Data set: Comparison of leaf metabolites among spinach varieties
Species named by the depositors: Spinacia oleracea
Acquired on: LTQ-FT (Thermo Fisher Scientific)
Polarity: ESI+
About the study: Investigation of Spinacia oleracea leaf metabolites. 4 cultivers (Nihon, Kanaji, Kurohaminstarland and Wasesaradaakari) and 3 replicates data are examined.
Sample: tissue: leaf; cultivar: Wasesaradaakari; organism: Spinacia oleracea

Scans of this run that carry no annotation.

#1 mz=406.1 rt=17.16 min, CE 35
165.2 22
189.1 27
207.2 65
231.1 20
248.2 7
249.2 59
266.0 12
335.0 16
352.9 100
394.7 8

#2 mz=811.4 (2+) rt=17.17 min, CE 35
666.2 9
679.8 10
680.4 42
722.8 13
736.9 100
788.4 14
793.6 9
1164.6 7
1165.5 16
1222.5 7

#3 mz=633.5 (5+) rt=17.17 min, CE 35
594.2 15
597.4 51
603.8 16
619.4 12
621.1 21
717.9 82
720.4 17
745.2 27
746.5 100
769.9 14

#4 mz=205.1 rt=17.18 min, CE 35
188.1 100

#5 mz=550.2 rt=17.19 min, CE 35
177.3 70
321.1 46
338.8 72
454.2 42
514.2 40
531.6 52
532.3 100
536.1 40
537.5 57
542.8 74

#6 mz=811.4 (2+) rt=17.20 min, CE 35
666.2 13
680.3 66
722.8 14
736.7 100
737.4 34
788.5 24
794.1 8
1164.6 9
1165.5 19
1222.6 7

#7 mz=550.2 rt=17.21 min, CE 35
159.2 33
302.1 32
320.1 72
417.1 68
429.9 45
482.7 48
504.0 31
513.6 33
514.5 52
531.9 100

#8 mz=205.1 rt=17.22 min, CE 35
188.1 100

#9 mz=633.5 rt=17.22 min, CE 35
594.0 19
596.8 20
597.5 100
599.7 14
607.2 31
610.5 17
617.4 20
619.3 18
621.0 31
623.0 16

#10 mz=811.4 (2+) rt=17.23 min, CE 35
666.3 7
680.1 41
680.9 17
722.8 13
736.9 100
788.5 14
793.6 8
1066.5 6
1164.4 7
1165.5 20

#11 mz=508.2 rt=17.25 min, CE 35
277.3 47
409.9 31
415.9 46
427.0 67
442.2 30
454.2 45
456.1 28
476.9 27
490.0 100
499.1 42

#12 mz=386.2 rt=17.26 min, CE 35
236.7 30
258.2 20
258.9 31
295.1 100
312.6 25
332.8 26
341.3 69
345.1 23
368.5 82
377.1 45

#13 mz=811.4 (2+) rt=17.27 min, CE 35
666.2 13
680.2 64
680.9 16
723.0 13
736.8 100
737.5 38
788.5 18
793.6 11
1165.5 24
1222.5 10

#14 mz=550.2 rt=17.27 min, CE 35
301.9 64
320.1 98
388.1 47
398.8 83
417.1 100
484.2 51
485.7 43
523.2 43
525.0 73
532.2 86

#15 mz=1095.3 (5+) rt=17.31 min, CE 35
598.1 10
1068.7 10
1284.0 10
1304.6 10
1335.7 20
1340.1 100
1421.0 9
1426.5 20
1427.1 64
1459.9 26

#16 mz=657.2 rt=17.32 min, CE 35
328.1 2
333.1 100
441.3 5
460.2 8
461.3 2
495.0 49

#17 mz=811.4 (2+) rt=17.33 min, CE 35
666.2 9
680.3 50
722.8 13
736.9 100
788.5 21
793.7 11
1066.4 8
1164.7 8
1165.5 15
1222.5 7

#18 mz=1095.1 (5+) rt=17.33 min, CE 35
1066.7 8
1272.9 8
1293.7 9
1335.8 11
1336.5 15
1340.3 100
1421.7 9
1427.0 51
1427.9 10
1459.9 23

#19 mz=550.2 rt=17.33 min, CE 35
338.9 35
388.1 47
418.3 45
419.5 38
481.3 32
486.1 42
509.0 96
514.4 65
532.4 100
541.4 30

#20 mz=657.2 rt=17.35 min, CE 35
333.1 100
441.1 7
460.1 4
495.0 51

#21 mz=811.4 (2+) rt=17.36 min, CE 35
666.1 13
680.2 56
681.0 16
722.8 14
736.7 100
737.4 30
788.3 18
1066.5 9
1164.5 9
1165.5 19

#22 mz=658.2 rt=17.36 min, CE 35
333.1 86
334.2 100
441.1 11
442.1 10
461.3 4
495.1 26
496.1 71

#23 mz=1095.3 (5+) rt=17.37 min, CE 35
598.1 11
1075.6 8
1293.3 12
1304.6 8
1335.8 20
1340.1 100
1420.5 9
1421.4 11
1426.8 70
1459.8 17

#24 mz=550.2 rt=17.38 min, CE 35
308.6 14
387.5 19
388.2 32
399.1 15
453.0 15
490.9 23
509.0 100
521.1 18
532.3 25
538.1 41

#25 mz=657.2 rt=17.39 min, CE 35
333.1 100
441.2 8
495.0 45

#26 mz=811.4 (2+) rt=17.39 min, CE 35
666.5 15
680.2 51
681.0 14
722.9 17
736.7 100
737.4 36
788.5 25
1066.5 8
1165.5 17
1222.5 11

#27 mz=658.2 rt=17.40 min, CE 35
333.2 84
334.1 100
441.2 12
442.2 7
495.0 21
496.0 61

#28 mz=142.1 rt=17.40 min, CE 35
56.3 3
96.4 2
98.2 4
100.4 3
114.2 5
121.7 100
124.2 4
125.2 4
130.6 24
142.1 2

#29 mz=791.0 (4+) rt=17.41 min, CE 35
763.8 11
768.2 12
770.8 25
775.2 100
951.3 23
963.1 11
963.8 18
1000.3 30
1006.6 15
1010.6 22

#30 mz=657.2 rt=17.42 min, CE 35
318.1 2
333.1 100
441.2 8
495.0 50
